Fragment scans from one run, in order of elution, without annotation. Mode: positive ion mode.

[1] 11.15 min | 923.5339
-----
* 143.1084 -> 49
* 147.1111 -> 32
* 175.1112 -> 37
* 303.1827 -> 38
* 331.1493 -> 32
* 503.2353 -> 35
* 525.2341 -> 31
* 526.2353 -> 61
* 551.2067 -> 115
* 554.2086 -> 31
* 569.2299 -> 80
* 595.1987 -> 59
* 595.2458 -> 37
* 596.2112 -> 39
* 601.2382 -> 72
* 605.2437 -> 56
* 613.2255 -> 36
* 624.2797 -> 33
* 626.2361 -> 32
* 627.2310 -> 78
* 628.2468 -> 38
* 629.2239 -> 32
* 645.2295 -> 999
* 646.2369 -> 370
* 647.1989 -> 34
* 647.2438 -> 96
* 649.2547 -> 39
* 919.7061 -> 36
* 923.5284 -> 173
-----

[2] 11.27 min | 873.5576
-----
* 109.0981 -> 29
* 131.0924 -> 28
* 335.1918 -> 30
* 390.1941 -> 27
* 503.4195 -> 33
* 533.2496 -> 57
* 535.2328 -> 504
* 536.2416 -> 128
* 537.2385 -> 73
* 567.2719 -> 36
* 591.2811 -> 32
* 592.2642 -> 118
* 592.3823 -> 34
* 593.2762 -> 137
* 594.2428 -> 182
* 595.2564 -> 999
* 596.2604 -> 295
* 597.2648 -> 101
* 871.5748 -> 118
* 873.5549 -> 502
-----

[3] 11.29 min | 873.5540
-----
* 535.2332 -> 410
* 536.2410 -> 202
* 537.2344 -> 49
* 567.2621 -> 32
* 593.2761 -> 41
* 594.2467 -> 244
* 595.2551 -> 999
* 596.2625 -> 291
* 597.2597 -> 59
* 873.5544 -> 429
-----

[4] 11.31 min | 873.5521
-----
* 461.1944 -> 22
* 535.2340 -> 660
* 536.2365 -> 191
* 537.2345 -> 101
* 567.2603 -> 24
* 592.2657 -> 21
* 593.2754 -> 95
* 594.2520 -> 283
* 595.2549 -> 999
* 596.2573 -> 480
* 597.2620 -> 73
* 873.5558 -> 551
-----

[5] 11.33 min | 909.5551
-----
* 222.1437 -> 36
* 259.0731 -> 38
* 261.1813 -> 46
* 322.1963 -> 42
* 359.0379 -> 40
* 391.3376 -> 35
* 431.1065 -> 36
* 535.2231 -> 50
* 536.8637 -> 36
* 537.2224 -> 250
* 538.2261 -> 123
* 539.2478 -> 52
* 540.2798 -> 44
* 553.2164 -> 38
* 554.2304 -> 43
* 555.2355 -> 629
* 556.2369 -> 220
* 568.2435 -> 39
* 599.2255 -> 61
* 613.2378 -> 177
* 614.2339 -> 92
* 629.2593 -> 48
* 631.2536 -> 130
* 632.2887 -> 38
* 907.5493 -> 41
* 909.5513 -> 999
-----

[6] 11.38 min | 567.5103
-----
* 103.0514 -> 52
* 134.9923 -> 55
* 172.1196 -> 66
* 189.1593 -> 54
* 222.1858 -> 67
* 282.2748 -> 94
* 283.2626 -> 63
* 299.3025 -> 78
* 299.3515 -> 74
* 310.3126 -> 110
* 366.3728 -> 62
* 408.4299 -> 66
* 479.1696 -> 57
* 509.4074 -> 53
* 550.4523 -> 52
* 564.5995 -> 85
* 565.3845 -> 102
* 565.5967 -> 56
* 567.5109 -> 999
-----

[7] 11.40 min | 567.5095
-----
* 281.2923 -> 60
* 282.2814 -> 208
* 290.1835 -> 39
* 299.3093 -> 53
* 310.3080 -> 84
* 311.3121 -> 121
* 313.3030 -> 38
* 423.1296 -> 42
* 484.2937 -> 37
* 506.3663 -> 42
* 565.5991 -> 51
* 567.5115 -> 999
-----

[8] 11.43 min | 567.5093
-----
* 196.1016 -> 65
* 221.1879 -> 50
* 267.2673 -> 71
* 281.2983 -> 114
* 282.2749 -> 693
* 283.2782 -> 171
* 299.3054 -> 75
* 309.2832 -> 54
* 309.3201 -> 124
* 310.3076 -> 999
* 311.3051 -> 207
* 327.3321 -> 225
* 328.3268 -> 44
* 457.9466 -> 48
* 565.5979 -> 46
* 567.5117 -> 727
-----

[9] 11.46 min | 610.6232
-----
* 227.7712 -> 20
* 281.2948 -> 230
* 282.2776 -> 890
* 283.2824 -> 146
* 284.2802 -> 38
* 299.3043 -> 428
* 300.3057 -> 59
* 309.3265 -> 178
* 310.3071 -> 999
* 311.3130 -> 294
* 327.3342 -> 328
* 328.3381 -> 55
* 565.5630 -> 126
* 566.5692 -> 88
-----

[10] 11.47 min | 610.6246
-----
* 281.2946 -> 212
* 282.2775 -> 999
* 283.2816 -> 190
* 284.2809 -> 22
* 299.3049 -> 317
* 300.3082 -> 61
* 309.3236 -> 170
* 310.3084 -> 811
* 311.3120 -> 100
* 327.3349 -> 269
* 328.3344 -> 88
* 565.5686 -> 91
* 566.5702 -> 36
-----

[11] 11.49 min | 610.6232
-----
* 281.2940 -> 239
* 282.2768 -> 999
* 283.2811 -> 252
* 299.3044 -> 344
* 300.3095 -> 75
* 309.3233 -> 214
* 310.3078 -> 863
* 311.3102 -> 353
* 312.3136 -> 21
* 327.3338 -> 380
* 328.3375 -> 130
* 565.5674 -> 162
* 566.5732 -> 52
-----

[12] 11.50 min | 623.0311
-----
* 106.0293 -> 82
* 125.9943 -> 131
* 146.9785 -> 83
* 167.0512 -> 111
* 188.0036 -> 88
* 205.1067 -> 110
* 268.9125 -> 118
* 272.9333 -> 155
* 285.9410 -> 93
* 291.9384 -> 102
* 321.0572 -> 91
* 324.3170 -> 88
* 329.9545 -> 191
* 331.9461 -> 82
* 334.9117 -> 91
* 349.9767 -> 89
* 353.9507 -> 136
* 393.9633 -> 245
* 396.9605 -> 89
* 413.9744 -> 359
* 415.9707 -> 209
* 437.2260 -> 139
* 455.9836 -> 169
* 457.9882 -> 153
* 475.9924 -> 267
* 477.9908 -> 509
* 478.9751 -> 88
* 479.0197 -> 83
* 540.0005 -> 999
* 558.0135 -> 396
* 565.0359 -> 99
* 602.0268 -> 162
* 620.4380 -> 118
* 621.4141 -> 165
* 621.4913 -> 172
* 623.0298 -> 883
-----

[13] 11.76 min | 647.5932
-----
* 115.9607 -> 55
* 144.0798 -> 80
* 145.9648 -> 54
* 156.0664 -> 64
* 219.2080 -> 52
* 250.0121 -> 52
* 253.1660 -> 55
* 281.1644 -> 53
* 283.2592 -> 86
* 307.1963 -> 75
* 335.2267 -> 57
* 337.3522 -> 57
* 604.3651 -> 55
* 647.5976 -> 999
-----

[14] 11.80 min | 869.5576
-----
* 139.0330 -> 44
* 492.2643 -> 39
* 533.2548 -> 426
* 534.2582 -> 151
* 561.2454 -> 54
* 592.2683 -> 293
* 593.2741 -> 999
* 594.2842 -> 414
* 595.2350 -> 43
* 595.2807 -> 55
* 869.5571 -> 558
-----

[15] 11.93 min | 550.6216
-----
* 117.9589 -> 782
* 137.1308 -> 793
* 146.0828 -> 738
* 153.1084 -> 858
* 156.9922 -> 576
* 181.0122 -> 695
* 184.1042 -> 815
* 298.3391 -> 999
* 472.9280 -> 662
-----

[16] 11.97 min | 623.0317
-----
* 123.9952 -> 132
* 125.9897 -> 89
* 149.0423 -> 95
* 183.1055 -> 127
* 225.9842 -> 72
* 246.9121 -> 71
* 269.9394 -> 116
* 274.9286 -> 88
* 291.9351 -> 91
* 331.9487 -> 503
* 333.9518 -> 86
* 351.2316 -> 98
* 352.9471 -> 136
* 354.9465 -> 87
* 371.9757 -> 103
* 374.9660 -> 67
* 391.9744 -> 194
* 393.9622 -> 155
* 394.9772 -> 73
* 413.9876 -> 189
* 414.9446 -> 73
* 415.9750 -> 238
* 455.9928 -> 234
* 475.9875 -> 368
* 477.9830 -> 415
* 540.0026 -> 725
* 540.0630 -> 76
* 540.9976 -> 165
* 558.0154 -> 195
* 623.0326 -> 999
-----

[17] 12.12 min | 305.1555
-----
* 106.0822 -> 35
* 146.0890 -> 48
* 198.0861 -> 41
* 212.2334 -> 52
* 242.0051 -> 45
* 286.1948 -> 38
* 303.1356 -> 101
* 305.1557 -> 999
-----

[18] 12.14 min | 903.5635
-----
* 503.2421 -> 139
* 504.2512 -> 43
* 508.2375 -> 30
* 520.2446 -> 47
* 521.2585 -> 48
* 535.2300 -> 308
* 536.2343 -> 65
* 537.2484 -> 183
* 538.2602 -> 180
* 539.2667 -> 83
* 563.2270 -> 50
* 565.2453 -> 262
* 566.2488 -> 166
* 573.2096 -> 103
* 579.2551 -> 35
* 580.2711 -> 71
* 581.2746 -> 496
* 582.2769 -> 208
* 583.2715 -> 52
* 597.2159 -> 57
* 598.2158 -> 31
* 605.2483 -> 171
* 606.2515 -> 68
* 607.2518 -> 213
* 608.2527 -> 103
* 623.2515 -> 251
* 624.2562 -> 252
* 625.2643 -> 999
* 626.2653 -> 381
* 627.2734 -> 75
* 629.2361 -> 80
* 885.5398 -> 85
* 886.5595 -> 55
* 887.5557 -> 33
* 901.5646 -> 65
* 903.5681 -> 510
-----

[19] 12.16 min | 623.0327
-----
* 204.9723 -> 53
* 267.9463 -> 34
* 269.9386 -> 47
* 289.9446 -> 91
* 290.9242 -> 42
* 291.9395 -> 40
* 329.9573 -> 44
* 331.9537 -> 109
* 333.9471 -> 50
* 351.9586 -> 90
* 353.9523 -> 62
* 373.9655 -> 62
* 391.9742 -> 38
* 393.9691 -> 216
* 395.9676 -> 40
* 413.9721 -> 129
* 415.9717 -> 150
* 416.9570 -> 37
* 455.9861 -> 200
* 456.9884 -> 35
* 457.9850 -> 45
* 475.9917 -> 249
* 477.9886 -> 395
* 478.9870 -> 53
* 540.0054 -> 999
* 541.0118 -> 115
* 558.0155 -> 350
* 559.0175 -> 35
* 623.0317 -> 893
-----

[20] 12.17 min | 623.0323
-----
* 245.9359 -> 31
* 267.9457 -> 34
* 269.9319 -> 52
* 287.9489 -> 82
* 289.9403 -> 82
* 290.9240 -> 42
* 291.9372 -> 42
* 309.9482 -> 47
* 311.9488 -> 38
* 329.9566 -> 61
* 331.9539 -> 173
* 333.9508 -> 39
* 349.9638 -> 44
* 351.9595 -> 133
* 352.9476 -> 34
* 353.9564 -> 45
* 373.9599 -> 31
* 391.9708 -> 32
* 393.9699 -> 298
* 395.9646 -> 45
* 413.9772 -> 153
* 415.9734 -> 182
* 455.9868 -> 230
* 457.9817 -> 74
* 475.9913 -> 253
* 477.9885 -> 363
* 478.9846 -> 40
* 540.0068 -> 999
* 541.0067 -> 122
* 558.0165 -> 348
* 559.0165 -> 36
* 623.0314 -> 915
-----

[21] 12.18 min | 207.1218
-----
* 119.0863 -> 52
* 124.0840 -> 387
* 125.0769 -> 67
* 130.0602 -> 56
* 147.0933 -> 55
* 148.0851 -> 999
* 149.0711 -> 113
* 149.0863 -> 150
* 149.1074 -> 52
* 150.0621 -> 52
* 160.1087 -> 67
* 161.0922 -> 43
* 162.1219 -> 49
* 164.1138 -> 81
* 165.0490 -> 62
* 165.1099 -> 418
* 166.0951 -> 100
* 167.0966 -> 69
* 190.0985 -> 49
* 205.1208 -> 43
* 205.1416 -> 55
-----

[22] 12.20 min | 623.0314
-----
* 167.9970 -> 69
* 204.9742 -> 43
* 267.9438 -> 44
* 285.9498 -> 58
* 287.9432 -> 40
* 289.9433 -> 105
* 290.9287 -> 109
* 291.9366 -> 47
* 309.9478 -> 38
* 311.9467 -> 42
* 331.9558 -> 172
* 351.9583 -> 80
* 352.9443 -> 57
* 353.9526 -> 78
* 373.9624 -> 53
* 391.9733 -> 42
* 393.9704 -> 277
* 413.9769 -> 197
* 415.9697 -> 174
* 416.9727 -> 45
* 455.9859 -> 190
* 456.9909 -> 43
* 457.9802 -> 82
* 475.9925 -> 233
* 476.9987 -> 35
* 477.9891 -> 396
* 478.9949 -> 39
* 493.9939 -> 40
* 540.0067 -> 999
* 541.0087 -> 102
* 558.0168 -> 325
* 559.0115 -> 44
* 623.0307 -> 975
-----

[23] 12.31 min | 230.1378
-----
* 107.0580 -> 126
* 108.0614 -> 35
* 113.0293 -> 14
* 121.8895 -> 13
* 124.0835 -> 493
* 125.0627 -> 12
* 125.0893 -> 28
* 131.0591 -> 28
* 135.8665 -> 15
* 136.0499 -> 16
* 147.0904 -> 18
* 148.0840 -> 350
* 149.0810 -> 338
* 150.0860 -> 28
* 158.0973 -> 13
* 159.9404 -> 12
* 160.0892 -> 14
* 172.0813 -> 73
* 173.0819 -> 27
* 185.0950 -> 18
* 189.1126 -> 122
* 190.1105 -> 26
* 202.1313 -> 14
* 212.2312 -> 18
* 212.9234 -> 15
* 213.1106 -> 22
* 230.1379 -> 999
-----

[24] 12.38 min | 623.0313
-----
* 269.9381 -> 42
* 274.9326 -> 39
* 287.9455 -> 41
* 289.9437 -> 71
* 291.9357 -> 36
* 311.9455 -> 38
* 331.9537 -> 116
* 333.9488 -> 49
* 351.9613 -> 78
* 353.9542 -> 56
* 393.9698 -> 244
* 395.9648 -> 46
* 413.9772 -> 169
* 415.9694 -> 175
* 455.9869 -> 178
* 457.9832 -> 46
* 475.9911 -> 233
* 477.9873 -> 420
* 478.9834 -> 40
* 540.0048 -> 988
* 541.0079 -> 108
* 558.0144 -> 350
* 602.0213 -> 36
* 623.0318 -> 999
-----

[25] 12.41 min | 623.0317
-----
* 287.9472 -> 47
* 289.9402 -> 77
* 291.9359 -> 35
* 311.9448 -> 53
* 329.9574 -> 36
* 331.9529 -> 96
* 333.9470 -> 37
* 351.9583 -> 74
* 353.9521 -> 46
* 373.9622 -> 39
* 393.9692 -> 213
* 395.9615 -> 50
* 413.9750 -> 132
* 415.9708 -> 116
* 455.9857 -> 196
* 457.9803 -> 44
* 475.9928 -> 228
* 477.9883 -> 363
* 540.0054 -> 999
* 541.0092 -> 114
* 558.0153 -> 288
* 623.0319 -> 949
-----

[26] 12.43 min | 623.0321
-----
* 125.9897 -> 36
* 287.9459 -> 41
* 289.9426 -> 54
* 290.9275 -> 41
* 331.9516 -> 98
* 351.9597 -> 69
* 353.9529 -> 50
* 393.9695 -> 186
* 413.9775 -> 116
* 415.9725 -> 107
* 455.9865 -> 188
* 457.9814 -> 53
* 475.9918 -> 195
* 477.9877 -> 359
* 478.9877 -> 37
* 540.0054 -> 948
* 541.0077 -> 93
* 558.0172 -> 320
* 559.0205 -> 42
* 623.0315 -> 999
-----

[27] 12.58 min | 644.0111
-----
* 160.9848 -> 75
* 167.0559 -> 65
* 230.9292 -> 64
* 240.9285 -> 68
* 250.9356 -> 59
* 273.8050 -> 69
* 282.8819 -> 76
* 284.8882 -> 61
* 285.2760 -> 58
* 312.8412 -> 51
* 331.9463 -> 62
* 336.8048 -> 56
* 354.8101 -> 51
* 393.0744 -> 68
* 444.6854 -> 58
* 448.3838 -> 59
* 465.7587 -> 65
* 476.9522 -> 50
* 487.1940 -> 52
* 499.6882 -> 59
* 505.3747 -> 59
* 509.8857 -> 70
* 511.3773 -> 51
* 524.1462 -> 62
* 534.1860 -> 77
* 585.1938 -> 73
* 585.7176 -> 50
* 602.0222 -> 180
* 603.0248 -> 60
* 622.0304 -> 145
* 641.9857 -> 53
* 644.0120 -> 999
-----

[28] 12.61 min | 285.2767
-----
* 101.0210 -> 83
* 135.9521 -> 81
* 142.1570 -> 75
* 145.0495 -> 61
* 146.9970 -> 61
* 147.0237 -> 68
* 153.9793 -> 62
* 155.0005 -> 78
* 160.9888 -> 75
* 169.0861 -> 62
* 172.8596 -> 168
* 180.8878 -> 104
* 188.8732 -> 64
* 192.8665 -> 67
* 198.8925 -> 64
* 200.8645 -> 82
* 201.0508 -> 62
* 203.1804 -> 71
* 208.8794 -> 231
* 213.0791 -> 94
* 214.9061 -> 62
* 215.9023 -> 127
* 218.8697 -> 76
* 220.0172 -> 85
* 224.8957 -> 144
* 225.9051 -> 104
* 226.8918 -> 999
* 232.9230 -> 62
* 237.8781 -> 85
* 249.9095 -> 97
* 254.8884 -> 171
* 255.8901 -> 66
* 258.9279 -> 72
* 262.8900 -> 66
* 269.8751 -> 85
* 282.8824 -> 198
-----

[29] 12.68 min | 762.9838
-----
* 121.9994 -> 79
* 125.9894 -> 65
* 133.9710 -> 65
* 181.0141 -> 64
* 300.0616 -> 101
* 334.3173 -> 65
* 383.9376 -> 73
* 413.9762 -> 71
* 442.9104 -> 87
* 478.0051 -> 65
* 481.2680 -> 76
* 540.0104 -> 221
* 553.8907 -> 68
* 567.3800 -> 64
* 582.0226 -> 77
* 590.7021 -> 73
* 602.0225 -> 310
* 606.9550 -> 67
* 616.4159 -> 64
* 622.0369 -> 257
* 623.0492 -> 85
* 635.9645 -> 76
* 653.6356 -> 65
* 675.9739 -> 133
* 677.9656 -> 690
* 678.9833 -> 77
* 693.9500 -> 88
* 695.9698 -> 999
* 696.9784 -> 189
* 697.9956 -> 128
* 721.9467 -> 290
* 722.9644 -> 119
* 737.9583 -> 92
* 739.8599 -> 66
* 739.9800 -> 255
* 740.9555 -> 65
-----

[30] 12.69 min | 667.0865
-----
* 413.9747 -> 20
* 477.9977 -> 20
* 519.9980 -> 25
* 540.0062 -> 103
* 558.0094 -> 23
* 559.0260 -> 20
* 622.0286 -> 999
* 623.0332 -> 129
* 624.0377 -> 32
-----

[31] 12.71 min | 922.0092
-----
* 184.0066 -> 55
* 216.8705 -> 72
* 227.8910 -> 99
* 256.8980 -> 64
* 273.1047 -> 85
* 281.8895 -> 60
* 282.9221 -> 67
* 286.8875 -> 70
* 301.1363 -> 75
* 489.8028 -> 89
* 491.1370 -> 67
* 586.6990 -> 80
* 622.0341 -> 184
* 693.9388 -> 56
* 706.9893 -> 116
* 711.9039 -> 58
* 773.9642 -> 54
* 802.5472 -> 62
* 835.7781 -> 78
* 869.9140 -> 70
* 922.0080 -> 999
-----

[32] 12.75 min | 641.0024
-----
* 305.9495 -> 100
* 333.0033 -> 98
* 354.7785 -> 86
* 357.0896 -> 87
* 367.3273 -> 87
* 370.8535 -> 86
* 371.9710 -> 84
* 420.4070 -> 126
* 434.7646 -> 83
* 458.9502 -> 86
* 464.7826 -> 89
* 504.7731 -> 108
* 522.4142 -> 114
* 580.7430 -> 83
* 582.0095 -> 186
* 596.8829 -> 117
* 602.0220 -> 999
* 603.0289 -> 128
* 622.0255 -> 173
* 640.9991 -> 117
-----

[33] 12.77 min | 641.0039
-----
* 201.0448 -> 149
* 314.9761 -> 149
* 400.9987 -> 155
* 403.0547 -> 146
* 448.7923 -> 160
* 456.0137 -> 171
* 473.0247 -> 168
* 484.7069 -> 146
* 492.8824 -> 179
* 509.7998 -> 155
* 583.0965 -> 174
* 584.9251 -> 152
* 602.0219 -> 999
* 603.0276 -> 177
* 623.0106 -> 152
* 641.0019 -> 541
-----

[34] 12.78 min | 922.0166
-----
* 262.9886 -> 45
* 292.9613 -> 54
* 305.2368 -> 76
* 337.7974 -> 50
* 525.7224 -> 57
* 551.6605 -> 65
* 565.6167 -> 63
* 621.2756 -> 53
* 621.9454 -> 53
* 622.0159 -> 280
* 624.0381 -> 50
* 695.3353 -> 47
* 711.9521 -> 45
* 720.5246 -> 50
* 724.7172 -> 48
* 728.9475 -> 48
* 729.9464 -> 50
* 812.6376 -> 50
* 902.0307 -> 57
* 922.0081 -> 999
-----

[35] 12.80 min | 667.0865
-----
* 540.0058 -> 116
* 602.0213 -> 27
* 622.0290 -> 999
* 623.0312 -> 158
-----

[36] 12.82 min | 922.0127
-----
* 140.0741 -> 64
* 160.9619 -> 51
* 242.0177 -> 54
* 253.9059 -> 57
* 294.9103 -> 71
* 441.8441 -> 53
* 502.3523 -> 62
* 546.7374 -> 57
* 547.8058 -> 54
* 622.0315 -> 265
* 623.0290 -> 65
* 677.9886 -> 87
* 711.8373 -> 56
* 725.7345 -> 56
* 725.8879 -> 62
* 730.9534 -> 57
* 761.8680 -> 65
* 794.8389 -> 79
* 864.6778 -> 53
* 922.0112 -> 999
-----

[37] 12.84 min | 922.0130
-----
* 183.0304 -> 41
* 276.1215 -> 41
* 298.1261 -> 41
* 301.1379 -> 96
* 339.2292 -> 38
* 404.8688 -> 49
* 529.4001 -> 38
* 544.8018 -> 37
* 597.8247 -> 68
* 622.0341 -> 290
* 623.0556 -> 51
* 644.0148 -> 47
* 673.0008 -> 43
* 702.0051 -> 38
* 723.2227 -> 36
* 729.9359 -> 42
* 767.2479 -> 36
* 794.7784 -> 44
* 796.0977 -> 42
* 922.0102 -> 999
-----

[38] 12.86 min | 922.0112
-----
* 185.0381 -> 42
* 297.2495 -> 54
* 299.1419 -> 59
* 301.1435 -> 77
* 303.2299 -> 46
* 324.9891 -> 51
* 338.1608 -> 63
* 358.9389 -> 42
* 391.0074 -> 42
* 413.9754 -> 54
* 445.1138 -> 47
* 450.8838 -> 45
* 518.9200 -> 58
* 615.9899 -> 45
* 622.0236 -> 284
* 669.2751 -> 48
* 710.9385 -> 42
* 756.5616 -> 42
* 922.0110 -> 999
-----

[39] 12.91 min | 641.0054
-----
* 277.0962 -> 172
* 363.1288 -> 132
* 384.9065 -> 145
* 431.8010 -> 162
* 456.0270 -> 195
* 483.0702 -> 135
* 511.4079 -> 150
* 514.7154 -> 155
* 526.3665 -> 150
* 544.3461 -> 132
* 582.0182 -> 245
* 601.9803 -> 190
* 602.0301 -> 999
* 622.0255 -> 302
-----

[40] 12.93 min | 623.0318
-----
* 287.9452 -> 48
* 289.9430 -> 57
* 290.9261 -> 34
* 291.9373 -> 38
* 329.9559 -> 39
* 331.9520 -> 117
* 333.9486 -> 47
* 351.9586 -> 78
* 353.9528 -> 39
* 373.9620 -> 42
* 393.9696 -> 223
* 395.9648 -> 44
* 413.9759 -> 137
* 415.9720 -> 135
* 455.9867 -> 186
* 457.9833 -> 59
* 475.9937 -> 197
* 477.9886 -> 372
* 478.9910 -> 47
* 540.0051 -> 999
* 541.0071 -> 113
* 558.0161 -> 309
* 559.0192 -> 36
* 623.0311 -> 944
-----

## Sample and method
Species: Atta texana
Mass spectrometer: maXis
Material: fungus garden
Method: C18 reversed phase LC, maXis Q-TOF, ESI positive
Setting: fungus garden layer A
Extract: dichloromethane-methanol (2:1)
Title: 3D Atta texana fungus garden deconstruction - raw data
